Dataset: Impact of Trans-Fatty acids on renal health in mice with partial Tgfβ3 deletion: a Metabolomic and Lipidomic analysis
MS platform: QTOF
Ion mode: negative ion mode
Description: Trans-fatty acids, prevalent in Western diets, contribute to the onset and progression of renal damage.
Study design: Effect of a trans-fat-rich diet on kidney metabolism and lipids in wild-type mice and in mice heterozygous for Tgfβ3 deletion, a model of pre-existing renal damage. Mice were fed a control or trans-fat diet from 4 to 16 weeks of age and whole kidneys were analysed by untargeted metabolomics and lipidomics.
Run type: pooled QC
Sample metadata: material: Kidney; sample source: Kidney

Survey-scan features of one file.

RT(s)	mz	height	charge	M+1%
1364	594.963	2.4e4	1	14
1364	342.980	9.5e3	-	-
1364	492.970	5.3e3	-	-
1365	380.977	9.5e4	-	-
1365	292.983	1.0e4	-	-
1365	442.973	6.4e3	1	16
1365	542.967	5.0e3	-	-
1366	644.959	3.1e4	1	15
1366	494.969	9.1e3	-	-
1366	331.983	7.4e3	-	-
1366	168.989	4.1e3	-	-
1366	592.964	3.9e3	-	-
1367	694.956	3.4e4	1	15
1367	392.976	8.0e3	-	-
1368	631.963	5.1e3	-	-
1371	630.960	3.5e4	-	-
1372	230.986	4.8e4	-	-
1378	156.997	4.1e3	-	-
1380	745.955	4.9e3	-	-
1381	680.957	2.3e4	-	-
1386	100.934	2.6e4	-	-
1387	744.953	3.1e4	-	-
1445	795.952	4.1e3	-	-
1532	101.941	2.3e4	-	-
1532	880.943	4.4e3	-	-
1536	304.913	6.1e3	-	-
1554	249.978	5.8e3	-	-
1555	92.921	5.2e3	-	-
1586	93.909	3.8e3	-	-
1612	91.912	9.5e3	-	-
1612	135.902	4.3e3	-	-
1614	125.873	1.3e4	-	-
1619	127.870	9.5e3	-	-
1694	145.931	1.9e4	-	-
1791	217.861	4.9e3	-	-
1814	307.856	7.1e3	-	-
1832	352.854	7.2e3	-	-
1843	420.841	4.4e3	-	-
1849	384.983	3.8e3	-	-
1854	373.953	6.1e3	-	-
1854	338.874	5.6e3	-	-
1858	383.982	1.4e4	-	-
1871	117.000	4.0e3	-	-
1881	180.973	9.4e3	-	-
1882	126.881	4.8e3	-	-
1884	136.984	6.9e3	-	-
1906	204.982	4.0e3	-	-
1927	235.927	1.4e4	1	11
1931	248.961	7.9e3	-	-
1934	112.986	2.0e4	-	-
1934	316.948	6.4e3	-	-
1937	119.036	6.2e3	-	-
1940	966.001	9.5e4	1	18
1941	394.891	6.3e3	-	-
1941	326.903	5.1e3	-	-
1945	328.903	4.3e3	-	-
1948	396.891	4.9e3	-	-
1949	192.929	6.2e3	-	-
1952	102.934	2.1e4	-	-
1952	104.929	8.6e3	-	-
1954	338.863	3.8e3	1	21
1959	189.932	4.7e3	-	-
1959	336.859	4.7e3	1	30
1959	258.916	4.1e3	-	-
1960	93.035	7.2e3	-	-
1961	121.029	1.4e4	-	-
1961	347.092	9.2e3	1	22
1961	242.986	7.7e3	-	-
1961	197.061	6.8e3	-	-
1961	92.027	5.6e3	-	-
1961	215.052	5.3e3	-	-
1961	317.082	4.8e3	-	-
1962	290.090	4.1e3	-	-
1963	304.913	2.1e4	1	9
1963	158.979	1.9e4	-	-
1963	213.056	1.7e4	-	-
1963	114.989	1.5e4	-	-
1963	320.886	1.5e4	-	-
1963	288.936	1.1e4	1	23
1963	409.108	6.7e3	1	33
1964	174.956	6.9e4	1	4
1964	130.966	3.9e4	1	3
1964	242.944	6.9e3	-	-
1964	136.984	6.1e3	-	-
1964	206.973	4.0e3	-	-
1965	352.854	4.4e3	-	-
1966	289.087	1.8e4	-	-
1966	126.881	4.6e3	-	-
1966	485.140	4.0e3	1	35
1967	180.989	1.9e4	1	6
1967	96.961	6.6e3	-	-
1968	130.992	1.9e4	-	-
1968	125.873	9.6e3	-	-
1968	127.870	7.4e3	-	-
1969	99.926	7.5e3	-	-
1969	444.973	4.9e3	-	-
1970	330.980	8.3e4	1	7
1970	280.983	7.4e4	1	7
1970	230.986	5.5e4	1	5
1970	581.967	4.4e3	-	-
